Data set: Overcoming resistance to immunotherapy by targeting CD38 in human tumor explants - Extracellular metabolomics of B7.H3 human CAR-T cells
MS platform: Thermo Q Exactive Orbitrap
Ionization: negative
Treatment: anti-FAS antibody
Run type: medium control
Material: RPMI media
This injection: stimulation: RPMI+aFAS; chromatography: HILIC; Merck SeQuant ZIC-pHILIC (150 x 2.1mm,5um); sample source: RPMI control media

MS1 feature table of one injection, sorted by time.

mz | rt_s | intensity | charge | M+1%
692.668 | 1092 | 6.5e5 | - | -
501.771 | 1092 | 5.2e5 | 1 | 41
798.633 | 1092 | 5.1e5 | 1 | 30
920.570 | 1092 | 3.4e5 | - | -
668.705 | 1092 | 3.4e5 | - | -
204.903 | 1092 | 2.9e5 | - | -
612.720 | 1092 | 2.9e5 | - | -
721.689 | 1092 | 2.7e5 | - | -
316.846 | 1092 | 2.6e5 | - | -
504.755 | 1093 | 1.8e6 | 1 | 7
300.872 | 1093 | 7.4e5 | - | -
119.001 | 1093 | 6.1e5 | - | -
426.807 | 1093 | 5.9e5 | - | -
626.696 | 1093 | 4.4e5 | - | -
588.700 | 1093 | 3.8e5 | - | -
814.606 | 1093 | 3.1e5 | - | -
654.711 | 1093 | 3.0e5 | - | -
623.711 | 1093 | 2.9e5 | - | -
509.758 | 1093 | 2.6e5 | - | -
550.743 | 1093 | 2.4e5 | - | -
628.694 | 1093 | 2.3e5 | - | -
510.757 | 1093 | 2.3e5 | - | -
586.701 | 1094 | 8.5e5 | - | -
400.789 | 1094 | 8.3e5 | - | -
548.744 | 1094 | 6.8e5 | - | -
162.947 | 1094 | 6.3e5 | - | -
336.817 | 1094 | 3.9e5 | - | -
360.835 | 1094 | 3.5e5 | - | -
118.963 | 1094 | 2.6e5 | - | -
684.681 | 1094 | 2.5e5 | 1 | 52
306.867 | 1094 | 2.3e5 | - | -
320.843 | 1095 | 1.2e6 | - | -
216.915 | 1095 | 7.5e5 | - | -
196.906 | 1095 | 5.7e5 | - | -
564.720 | 1095 | 4.9e5 | - | -
442.781 | 1095 | 4.1e5 | - | -
282.887 | 1095 | 3.8e5 | - | -
404.825 | 1095 | 3.2e5 | - | -
322.841 | 1095 | 2.8e5 | - | -
522.727 | 1095 | 2.6e5 | - | -
298.861 | 1095 | 2.6e5 | - | -
358.799 | 1096 | 2.5e6 | 1 | 4
154.915 | 1096 | 1.5e6 | - | -
97.984 | 1096 | 4.7e5 | - | -
482.735 | 1096 | 4.6e5 | - | -
238.897 | 1096 | 4.3e5 | - | -
260.905 | 1096 | 2.8e5 | - | -
420.799 | 1096 | 2.7e5 | - | -
74.968 | 1096 | 2.3e5 | - | -
72.970 | 1097 | 2.5e6 | - | -
238.859 | 1097 | 1.5e6 | - | -
480.737 | 1097 | 1.1e6 | - | -
414.765 | 1097 | 6.9e5 | - | -
141.973 | 1097 | 6.8e5 | - | -
520.729 | 1097 | 6.7e5 | - | -
294.825 | 1097 | 3.4e5 | - | -
602.675 | 1097 | 3.4e5 | - | -
456.776 | 1097 | 2.8e5 | - | -
416.763 | 1097 | 2.7e5 | - | -
830.579 | 1097 | 2.4e5 | - | -
292.827 | 1099 | 1.0e6 | - | -
177.931 | 1099 | 2.9e5 | - | -
496.711 | 1099 | 2.6e5 | - | -
374.773 | 1100 | 3.2e5 | - | -
708.642 | 1101 | 2.6e5 | 1 | 49
125.024 | 1104 | 3.6e5 | - | -
95.980 | 1106 | 7.0e5 | - | -
94.993 | 1107 | 7.1e5 | - | -
94.993 | 1111 | 7.0e5 | - | -
85.029 | 1114 | 3.1e5 | - | -
122.967 | 1115 | 9.1e5 | - | -
94.993 | 1123 | 8.3e5 | - | -
416.841 | 1125 | 7.5e5 | 1 | 7
400.868 | 1133 | 5.7e5 | - | -
456.834 | 1133 | 2.9e5 | - | -
94.993 | 1139 | 9.6e5 | - | -
116.959 | 1139 | 7.5e5 | - | -
95.980 | 1142 | 8.5e5 | - | -
96.977 | 1142 | 5.8e5 | - | -
130.087 | 1149 | 5.0e5 | - | -
91.022 | 1149 | 4.7e5 | - | -
94.993 | 1160 | 1.1e6 | - | -
95.980 | 1171 | 7.2e5 | - | -
94.993 | 1178 | 1.1e6 | - | -
95.980 | 1186 | 6.9e5 | - | -
94.993 | 1195 | 1.2e6 | - | -
122.967 | 1197 | 1.5e6 | - | -
400.868 | 1197 | 8.4e5 | - | -
166.957 | 1197 | 6.3e5 | - | -
440.860 | 1197 | 2.9e5 | - | -
158.944 | 1197 | 2.9e5 | - | -
224.915 | 1197 | 2.7e5 | - | -
